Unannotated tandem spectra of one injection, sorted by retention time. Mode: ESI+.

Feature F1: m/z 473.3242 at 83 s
#ProductMz  rel. int.
149.047  21
209.007  18
214.918  20
223.064  100
223.912  22
258.152  17
327.865  20
328.377  17
355.843  20
378.891  18
380.357  21
391.310  21
391.968  19
407.847  20
411.331  18
413.809  19
444.150  20
473.320  66

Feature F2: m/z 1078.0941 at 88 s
#ProductMz  rel. int.
157.084  100
157.168  6
158.091  19
767.146  10
871.154  6
885.694  8
917.960  7
943.894  11
943.973  5

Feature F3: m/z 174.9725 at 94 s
#ProductMz  rel. int.
115.958  10
116.931  13
116.950  16
117.069  10
119.961  11
120.950  17
122.947  31
124.982  16
138.948  75
139.954  23
140.936  16
140.960  31
140.981  13
148.974  19
150.954  14
156.963  100
158.969  23
174.973  86

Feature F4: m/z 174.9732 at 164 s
#ProductMz  rel. int.
74.065  19
88.952  19
90.906  16
106.960  15
116.930  13
117.927  15
118.930  13
120.937  13
120.952  16
122.946  32
134.943  36
136.950  16
138.952  91
140.959  31
156.962  100
157.962  12
158.969  46
174.971  64

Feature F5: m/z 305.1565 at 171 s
#ProductMz  rel. int.
117.066  9
124.933  9
128.983  9
138.984  9
152.957  10
160.988  10
195.002  10
219.909  9
227.882  14
237.874  9
244.922  9
250.872  9
250.900  10
255.890  9
263.905  17
265.911  9
267.916  9
305.157  100

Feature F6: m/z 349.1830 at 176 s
#ProductMz  rel. int.
121.101  15
125.062  16
127.080  14
185.057  17
204.913  21
208.966  19
214.049  22
215.887  25
219.915  15
246.013  16
250.003  17
251.907  18
270.924  20
289.853  17
298.891  17
329.058  17
332.181  18
349.187  100

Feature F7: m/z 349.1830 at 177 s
#ProductMz  rel. int.
64.907  20
111.066  13
143.998  13
145.026  11
157.015  13
171.010  12
173.046  13
194.907  11
212.860  14
219.935  19
225.914  19
240.062  17
252.969  16
264.914  16
264.989  16
287.922  13
313.066  13
349.186  100

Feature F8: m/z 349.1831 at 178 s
#ProductMz  rel. int.
92.059  11
98.977  13
157.068  18
172.999  15
196.924  19
204.964  14
212.001  13
221.923  13
233.111  14
249.918  13
257.938  13
264.888  17
266.929  13
274.965  12
291.903  13
303.010  14
329.820  13
349.183  100

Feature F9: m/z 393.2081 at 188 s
#ProductMz  rel. int.
144.098  18
149.025  33
149.042  17
164.078  13
225.947  15
255.009  17
262.129  13
278.926  22
290.898  15
294.917  15
300.369  18
303.166  17
311.161  19
311.199  14
323.222  17
343.256  16
391.196  15
393.207  100

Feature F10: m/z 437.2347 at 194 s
#ProductMz  rel. int.
115.089  12
180.110  14
217.044  11
249.013  10
254.942  14
294.917  12
302.886  11
304.873  11
323.150  12
333.812  12
333.906  12
344.857  11
369.158  12
370.845  11
397.166  10
417.216  13
419.214  11
437.236  100

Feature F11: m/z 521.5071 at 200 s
#ProductMz  rel. int.
133.084  100
134.086  59
158.964  55
177.115  95
255.247  54
309.145  56
333.903  42
355.895  41
358.358  41
364.966  52
365.430  51
379.142  45
386.463  53
395.476  53
410.793  46
418.900  47
419.157  46
453.798  42

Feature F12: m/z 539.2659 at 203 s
#ProductMz  rel. int.
210.217  12
250.970  17
267.131  15
277.104  12
292.141  14
309.285  14
352.879  13
369.027  21
373.979  18
378.085  16
395.476  46
412.360  16
431.085  14
432.868  18
442.484  21
498.489  15
521.258  13
539.268  100

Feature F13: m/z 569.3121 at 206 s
#ProductMz  rel. int.
102.064  13
107.971  13
165.089  11
285.169  11
289.068  15
313.915  12
329.083  13
364.172  11
369.918  15
421.058  13
424.348  12
441.310  12
445.009  15
457.408  13
474.852  13
482.201  11
489.109  11
569.314  100

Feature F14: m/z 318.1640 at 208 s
#ProductMz  rel. int.
89.057  77
133.097  77
162.065  76
171.039  72
173.088  70
180.032  88
189.045  76
190.086  83
228.142  100
238.059  76
239.934  73
248.928  63
253.869  78
260.900  73
267.919  78
271.248  70
274.889  77
315.921  73

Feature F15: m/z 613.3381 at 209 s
#ProductMz  rel. int.
135.008  10
217.079  11
286.057  9
383.176  10
399.120  10
400.879  8
413.266  9
420.854  11
420.940  10
421.385  10
426.437  13
470.824  9
502.920  9
510.225  8
516.950  11
527.286  9
528.860  8
613.338  100

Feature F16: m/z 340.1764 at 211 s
#ProductMz  rel. int.
139.011  80
144.074  95
168.960  73
244.878  74
244.909  68
250.107  91
254.161  69
255.143  72
256.878  69
257.909  72
267.069  89
273.920  76
279.116  69
279.928  68
280.101  100
283.103  68
287.868  80
315.670  81

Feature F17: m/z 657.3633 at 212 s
#ProductMz  rel. int.
183.103  11
237.105  13
238.182  13
351.124  16
373.087  13
383.951  14
385.927  14
414.197  13
436.000  11
438.155  12
486.915  17
577.104  14
582.725  12
615.906  24
628.720  13
643.042  17
655.313  13
657.364  100

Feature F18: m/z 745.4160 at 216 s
#ProductMz  rel. int.
223.129  13
307.119  13
310.207  11
331.881  10
337.820  9
381.165  9
398.878  10
411.141  12
423.205  10
443.257  9
469.530  14
530.097  15
588.971  9
595.327  15
628.341  14
737.097  11
743.378  9
745.422  100

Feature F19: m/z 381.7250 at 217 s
#ProductMz  rel. int.
126.088  45
157.041  41
163.068  71
169.043  41
181.085  47
215.119  44
227.055  44
235.087  45
245.115  43
284.874  47
285.039  42
294.873  44
302.900  47
311.080  57
324.331  100
331.098  42
339.117  44
359.176  58

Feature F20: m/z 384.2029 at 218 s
#ProductMz  rel. int.
124.076  12
140.139  12
169.082  12
181.086  12
186.006  12
193.125  13
210.116  15
253.920  13
255.124  12
263.135  13
289.122  12
294.907  12
306.098  13
313.214  12
324.324  18
325.135  13
334.252  12
384.204  100

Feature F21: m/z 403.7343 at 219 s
#ProductMz  rel. int.
99.068  93
144.076  78
157.085  73
189.113  100
197.050  82
211.023  74
229.081  81
238.059  82
264.930  71
267.945  79
271.098  75
279.092  99
286.020  91
313.136  83
350.874  86
357.861  93
365.818  73
376.122  91

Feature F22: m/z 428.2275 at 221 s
#ProductMz  rel. int.
98.066  8
107.082  9
144.076  15
153.053  7
156.141  11
202.051  7
217.983  8
218.118  8
236.073  10
236.128  9
238.111  7
246.153  7
263.135  10
279.894  7
302.196  8
341.230  8
425.717  8
428.229  100

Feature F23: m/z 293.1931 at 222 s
#ProductMz  rel. int.
139.056  15
156.138  12
175.116  13
184.203  12
193.123  29
194.085  52
202.126  47
207.123  30
211.125  22
212.094  100
213.104  22
229.741  12
230.106  45
239.104  26
248.116  34
257.117  41
259.116  13
283.173  18

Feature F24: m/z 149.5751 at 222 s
#ProductMz  rel. int.
88.012  5
103.055  6
107.074  5
110.999  5
115.006  4
117.068  5
120.082  11
123.098  6
127.986  6
132.962  5
134.095  19
135.103  100
136.108  29
138.129  6
140.041  8
142.005  4
144.933  4
145.079  6

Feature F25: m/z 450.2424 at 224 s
#ProductMz  rel. int.
141.004  10
144.077  13
155.076  11
237.099  10
240.091  10
264.127  13
269.130  10
290.904  16
303.031  12
317.990  10
360.974  10
392.196  10
407.404  10
426.137  11
430.218  11
447.734  11
448.234  11
450.243  100

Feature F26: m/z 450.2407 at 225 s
#ProductMz  rel. int.
102.070  32
124.083  30
131.073  15
133.085  22
166.088  16
169.090  15
205.133  15
209.074  15
226.091  15
240.998  15
267.121  34
269.168  15
310.136  14
312.373  15
345.128  17
387.117  17
427.852  17
450.244  100

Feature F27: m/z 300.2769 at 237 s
#ProductMz  rel. int.
95.082  17
117.086  18
136.990  17
140.144  100
141.144  30
165.056  25
166.134  19
172.126  20
209.154  28
215.072  18
231.924  18
232.091  19
250.885  20
263.733  54
264.232  30
265.131  17
265.741  18
281.084  18

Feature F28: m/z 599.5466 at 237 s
#ProductMz  rel. int.
140.143  21
144.079  16
161.014  20
267.115  19
323.222  17
339.043  17
390.035  21
400.047  15
403.014  16
409.186  17
424.159  17
447.183  24
460.167  16
469.206  17
487.437  16
529.112  17
540.780  18
599.550  100

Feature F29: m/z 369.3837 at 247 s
#ProductMz  rel. int.
123.083  22
145.048  22
157.085  19
167.026  21
203.068  22
204.933  24
213.078  21
243.976  24
265.919  31
267.095  24
279.894  27
292.914  24
308.044  26
309.164  20
324.325  100
325.328  42
348.920  21
354.327  21

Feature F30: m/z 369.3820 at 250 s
#ProductMz  rel. int.
95.084  15
111.043  17
111.079  15
122.109  14
123.079  15
131.091  15
155.002  14
174.048  18
186.079  20
201.963  14
226.117  18
255.088  14
297.170  15
314.854  17
323.246  13
324.323  100
325.330  26
350.222  13

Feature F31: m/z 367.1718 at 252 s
#ProductMz  rel. int.
97.105  19
123.041  18
124.045  16
125.093  17
134.015  16
151.036  16
188.979  17
201.127  18
203.054  19
211.075  16
253.138  16
269.922  20
275.876  16
319.148  21
324.325  100
325.333  19
355.032  16
367.172  19

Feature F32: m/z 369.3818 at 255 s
#ProductMz  rel. int.
109.099  15
129.101  14
137.059  13
137.095  13
179.107  14
185.115  14
201.096  16
205.092  16
223.102  13
245.227  14
259.080  13
263.866  15
286.007  15
304.898  15
309.156  15
309.229  14
323.140  13
324.326  100

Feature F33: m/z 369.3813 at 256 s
#ProductMz  rel. int.
107.090  20
123.079  16
134.066  17
134.103  25
149.100  16
153.056  16
173.085  21
197.080  34
206.019  16
226.974  18
237.106  18
238.941  17
249.257  16
249.915  18
324.238  17
324.325  100
325.325  29
339.226  17

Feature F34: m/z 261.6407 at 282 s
#ProductMz  rel. int.
113.992  71
168.095  71
180.080  61
181.076  60
185.090  74
197.100  59
199.089  66
203.096  63
206.118  86
213.136  63
222.140  61
223.150  66
225.086  59
226.135  73
235.130  63
237.130  83
244.137  100
255.215  64

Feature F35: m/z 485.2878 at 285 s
#ProductMz  rel. int.
123.048  19
157.086  17
158.088  20
162.109  20
227.183  18
319.246  24
331.229  25
337.248  52
338.259  37
407.971  17
412.287  100
413.287  22
427.141  17
430.295  63
431.198  17
431.297  22
432.303  26
482.276  28

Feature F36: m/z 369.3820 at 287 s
#ProductMz  rel. int.
109.066  9
182.081  9
183.065  9
189.034  9
196.073  9
199.946  12
201.041  10
203.020  10
242.121  10
242.871  9
283.087  9
292.897  9
298.077  9
301.181  10
324.325  100
325.329  28
328.229  9
335.050  10

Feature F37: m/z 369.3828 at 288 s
#ProductMz  rel. int.
97.105  10
121.093  10
155.039  10
178.117  9
211.935  10
218.898  10
225.110  10
225.152  10
237.976  10
239.104  12
267.066  10
278.916  11
279.159  11
295.167  15
324.326  100
325.329  33
326.331  9
339.204  9

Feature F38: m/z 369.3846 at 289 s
#ProductMz  rel. int.
111.123  12
135.119  10
152.075  11
161.018  13
169.121  12
179.032  13
198.096  11
205.130  13
209.113  23
233.126  14
254.907  11
255.136  17
300.190  11
324.326  100
325.330  25
326.346  12
331.866  14
333.100  11

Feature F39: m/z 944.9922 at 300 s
#ProductMz  rel. int.
205.127  57
281.208  69
339.237  85
406.128  82
420.226  85
422.489  82
428.240  53
479.235  68
516.856  100
556.264  53
573.924  63
601.120  71
669.162  54
713.239  66
750.002  84
771.365  71
814.677  59
944.990  91

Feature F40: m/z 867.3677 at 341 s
#ProductMz  rel. int.
135.003  2
175.099  2
250.153  1
263.174  2
434.252  2
437.196  5
438.203  6
453.166  100
453.973  2
454.173  26
455.167  13
456.175  2
456.817  1
457.153  2
547.823  2
606.380  2
694.415  2
734.019  1

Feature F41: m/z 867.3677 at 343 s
#ProductMz  rel. int.
204.858  10
243.948  10
389.210  8
437.189  21
438.199  15
451.317  8
453.166  100
453.274  12
454.171  41
454.223  10
455.177  17
456.173  13
457.200  8
533.818  10
627.437  8
761.825  9
764.745  8
844.233  8

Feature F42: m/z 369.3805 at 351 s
#ProductMz  rel. int.
109.110  20
123.120  22
139.075  14
139.110  17
147.115  16
169.033  18
224.051  15
230.934  14
252.976  12
263.080  12
286.168  12
299.118  15
307.157  18
324.329  100
330.236  12
339.211  14
354.893  14
366.123  19

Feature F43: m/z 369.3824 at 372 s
#ProductMz  rel. int.
103.128  15
107.965  13
136.922  15
139.120  15
149.020  14
155.066  13
175.150  13
181.064  18
213.078  16
239.083  14
244.218  17
272.893  14
274.147  15
278.109  16
307.381  14
311.178  13
317.210  15
324.326  100

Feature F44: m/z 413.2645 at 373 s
#ProductMz  rel. int.
95.016  13
103.055  14
121.101  20
133.066  100
134.073  12
151.083  16
174.999  14
205.018  12
208.093  13
221.053  12
245.037  11
301.091  12
315.176  13
316.866  12
346.901  22
353.003  15
371.147  12
393.226  12

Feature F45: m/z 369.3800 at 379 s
#ProductMz  rel. int.
104.987  18
109.101  21
123.120  17
164.946  19
169.058  22
172.123  18
179.067  20
195.875  17
232.072  28
251.099  17
267.267  18
300.186  22
301.170  23
311.195  19
323.226  19
324.327  100
325.315  24
353.212  21

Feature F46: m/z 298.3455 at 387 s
#ProductMz  rel. int.
110.004  16
128.949  15
143.023  15
158.190  43
179.909  12
186.224  74
187.224  18
197.097  14
199.061  11
203.094  15
209.134  14
231.927  12
233.111  14
258.988  12
267.912  17
270.181  15
292.897  10
298.346  100

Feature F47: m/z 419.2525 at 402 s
#ProductMz  rel. int.
109.112  75
151.046  76
257.117  64
295.148  65
302.875  59
312.921  76
319.095  65
321.241  63
334.860  65
340.874  81
348.258  67
357.240  63
359.372  63
361.273  86
391.176  69
403.277  100
417.247  72
417.305  61

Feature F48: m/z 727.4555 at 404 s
#ProductMz  rel. int.
132.990  8
150.970  9
177.115  10
193.089  8
210.139  13
211.116  7
256.119  10
258.927  7
269.132  8
335.217  15
356.917  10
428.870  8
453.815  9
499.810  8
519.229  9
583.418  7
640.159  8
727.461  100

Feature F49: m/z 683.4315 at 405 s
#ProductMz  rel. int.
109.029  4
208.099  5
251.014  5
279.119  5
295.153  4
298.180  5
325.171  4
335.975  6
425.349  6
450.235  5
495.215  7
505.440  5
524.288  4
534.789  5
551.248  5
665.413  6
668.230  7
683.433  100

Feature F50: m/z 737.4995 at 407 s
#ProductMz  rel. int.
108.089  24
133.983  21
158.967  21
183.143  18
213.967  18
222.178  24
243.948  21
253.096  22
263.164  18
309.120  17
403.253  19
536.765  17
540.095  21
576.783  21
577.337  17
700.801  16
735.481  16
737.499  100

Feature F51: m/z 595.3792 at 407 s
#ProductMz  rel. int.
149.064  5
195.099  6
209.007  7
209.073  6
220.934  7
264.127  7
291.077  6
339.178  7
422.865  8
460.866  7
467.302  7
467.444  5
477.293  7
479.177  8
505.860  5
538.366  6
593.405  6
595.382  100

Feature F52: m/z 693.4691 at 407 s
#ProductMz  rel. int.
186.126  8
252.096  7
288.912  8
330.887  8
343.059  8
361.897  7
420.241  7
451.223  8
456.834  8
494.807  7
495.857  7
543.333  7
574.806  8
607.219  7
657.740  7
689.494  10
691.520  7
693.473  100

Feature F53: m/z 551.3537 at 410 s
#ProductMz  rel. int.
115.956  4
133.978  5
234.931  4
234.995  4
265.112  4
267.099  4
278.185  4
279.185  4
292.199  4
365.164  4
395.257  5
405.831  4
416.299  5
442.486  4
443.236  4
489.303  4
491.291  5
551.353  100

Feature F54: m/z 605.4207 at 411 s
#ProductMz  rel. int.
123.943  5
138.061  4
292.169  4
302.204  4
303.197  4
307.224  5
325.275  5
334.240  5
335.232  5
371.163  4
390.240  4
437.268  4
503.330  4
543.296  4
560.782  4
603.361  4
603.449  4
605.421  100

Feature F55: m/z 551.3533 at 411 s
#ProductMz  rel. int.
140.952  4
181.078  3
192.034  3
246.932  3
255.111  4
311.227  3
351.225  3
355.280  4
365.191  3
383.203  3
424.979  3
437.352  3
455.232  3
472.388  3
515.187  3
533.322  3
545.999  3
551.357  100

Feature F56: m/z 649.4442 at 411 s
#ProductMz  rel. int.
159.972  13
188.916  12
191.097  14
205.089  14
293.173  11
341.223  12
377.200  15
422.337  14
422.923  15
475.798  12
485.778  11
503.433  11
519.279  11
551.369  16
563.927  13
613.818  12
647.455  15
649.445  100

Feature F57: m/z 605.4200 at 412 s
#ProductMz  rel. int.
193.081  14
239.126  8
279.102  9
291.234  8
314.889  8
321.082  8
321.160  7
327.141  9
363.284  10
365.191  8
377.277  8
380.224  9
408.896  8
413.286  8
457.260  8
503.281  8
511.219  9
605.423  100

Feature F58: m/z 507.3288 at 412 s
#ProductMz  rel. int.
156.074  4
159.115  5
177.091  5
184.781  4
214.029  4
293.112  4
328.896  4
335.177  4
349.199  4
372.922  5
374.849  5
381.185  5
391.282  5
392.184  4
455.160  4
490.360  5
505.339  11
507.329  100

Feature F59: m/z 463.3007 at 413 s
#ProductMz  rel. int.
175.049  17
183.046  14
187.143  14
199.212  14
206.926  15
209.076  17
276.144  15
289.924  20
323.225  13
333.245  14
375.246  15
388.300  13
393.837  18
402.159  16
406.240  16
461.279  14
461.317  22
463.304  100

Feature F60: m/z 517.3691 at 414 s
#ProductMz  rel. int.
107.969  6
177.104  3
226.947  3
289.217  3
295.149  3
297.170  3
358.837  4
361.242  4
365.183  4
380.927  3
406.762  3
429.286  4
458.332  3
460.961  4
492.804  3
501.724  3
512.430  3
517.369  100

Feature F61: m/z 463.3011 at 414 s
#ProductMz  rel. int.
97.101  6
123.081  7
151.053  6
181.029  7
186.090  8
199.096  7
220.124  6
260.913  8
287.088  8
297.139  6
298.919  7
309.099  6
319.239  6
337.158  6
377.254  6
404.289  6
461.320  9
463.303  100

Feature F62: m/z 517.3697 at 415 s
#ProductMz  rel. int.
194.932  3
197.187  3
200.951  4
203.116  4
245.105  3
269.148  3
289.819  3
312.028  3
321.924  4
357.872  3
369.191  3
409.012  4
413.282  3
415.283  4
421.229  3
459.295  3
492.808  3
517.372  100

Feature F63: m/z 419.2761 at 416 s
#ProductMz  rel. int.
121.099  15
127.114  12
133.102  17
163.114  12
171.065  13
193.081  14
214.917  13
227.920  15
236.132  14
257.855  13
284.880  15
293.134  24
295.129  14
346.230  14
347.876  18
363.288  17
374.202  13
419.278  100

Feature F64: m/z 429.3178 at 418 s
#ProductMz  rel. int.
139.071  4
143.967  4
171.047  4
205.035  3
225.857  3
265.186  4
277.121  4
305.176  3
311.296  15
327.864  4
333.169  3
341.234  4
342.839  4
346.204  4
364.393  4
369.168  4
387.242  3
429.321  100

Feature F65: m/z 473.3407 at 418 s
#ProductMz  rel. int.
124.045  11
137.013  11
157.098  10
200.063  12
232.139  11
295.184  11
317.153  12
337.180  11
356.883  11
360.774  12
370.868  13
407.182  11
412.886  13
414.237  12
417.274  11
457.332  19
465.308  13
473.342  100

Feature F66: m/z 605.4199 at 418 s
#ProductMz  rel. int.
235.056  12
276.939  12
294.179  11
317.029  12
321.171  17
353.242  13
357.143  12
404.869  12
405.234  12
426.873  15
449.003  12
463.824  11
497.166  13
515.250  15
541.118  11
571.314  13
602.535  11
605.423  100

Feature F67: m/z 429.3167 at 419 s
#ProductMz  rel. int.
109.102  8
123.043  13
152.952  9
171.099  8
188.916  8
202.954  7
222.125  11
222.986  7
240.926  8
248.065  7
269.106  8
288.087  7
311.292  24
319.184  9
345.160  9
361.280  9
427.272  9
429.318  100

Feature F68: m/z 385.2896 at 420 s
#ProductMz  rel. int.
101.951  14
118.068  19
129.055  16
166.990  15
181.094  14
201.169  18
207.135  18
230.109  19
267.189  14
315.186  15
324.325  14
326.867  15
328.120  14
339.218  15
340.892  22
361.246  15
382.393  17
385.291  100

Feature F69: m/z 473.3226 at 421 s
#ProductMz  rel. int.
158.961  88
202.069  100
207.023  94
209.191  74
214.122  88
227.100  79
239.119  100
282.949  89
329.246  91
331.141  82
334.863  97
358.852  73
371.240  79
387.336  80
395.038  74
413.261  74
413.338  89
432.872  77

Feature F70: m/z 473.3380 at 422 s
#ProductMz  rel. int.
133.992  6
135.003  6
152.048  7
165.018  7
199.066  7
218.945  8
234.130  6
267.116  6
270.123  8
293.889  6
297.699  6
334.063  6
343.122  6
345.165  6
354.177  6
369.137  7
471.289  8
473.344  100

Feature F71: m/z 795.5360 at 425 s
#ProductMz  rel. int.
158.962  34
162.101  19
199.091  20
233.202  22
365.141  14
405.198  14
407.243  14
407.279  14
427.885  15
433.282  15
445.207  14
465.355  15
567.808  16
583.806  16
607.371  13
680.343  17
791.479  15
795.539  100

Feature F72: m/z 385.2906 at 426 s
#ProductMz  rel. int.
109.098  18
112.050  16
125.098  14
127.081  20
133.083  12
161.086  11
171.002  14
209.087  14
215.051  13
235.160  16
271.127  16
301.356  18
324.314  21
325.317  12
327.223  12
329.231  12
340.311  12
385.292  100

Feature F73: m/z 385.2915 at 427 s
#ProductMz  rel. int.
111.079  14
123.036  9
125.129  9
136.924  10
209.073  9
233.080  12
254.773  10
259.230  8
282.912  13
288.133  13
311.146  9
312.200  10
319.226  9
324.326  19
325.149  10
333.226  9
341.274  12
385.290  100

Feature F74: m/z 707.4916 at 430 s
#ProductMz  rel. int.
177.117  11
191.064  10
226.954  9
235.126  9
265.176  9
285.018  8
299.184  9
319.077  9
337.194  9
369.069  9
384.153  8
413.245  9
431.325  10
461.229  11
477.384  9
487.802  10
575.087  10
707.490  100

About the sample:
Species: Acropora yongei
Mass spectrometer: maXis
Preparation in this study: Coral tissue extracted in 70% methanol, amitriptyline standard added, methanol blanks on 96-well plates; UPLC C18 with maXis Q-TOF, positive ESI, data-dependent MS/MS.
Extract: 70% methanol
Material: coral tissue extract
Method: C18 UPLC, positive ESI, maXis Q-TOF
Dataset: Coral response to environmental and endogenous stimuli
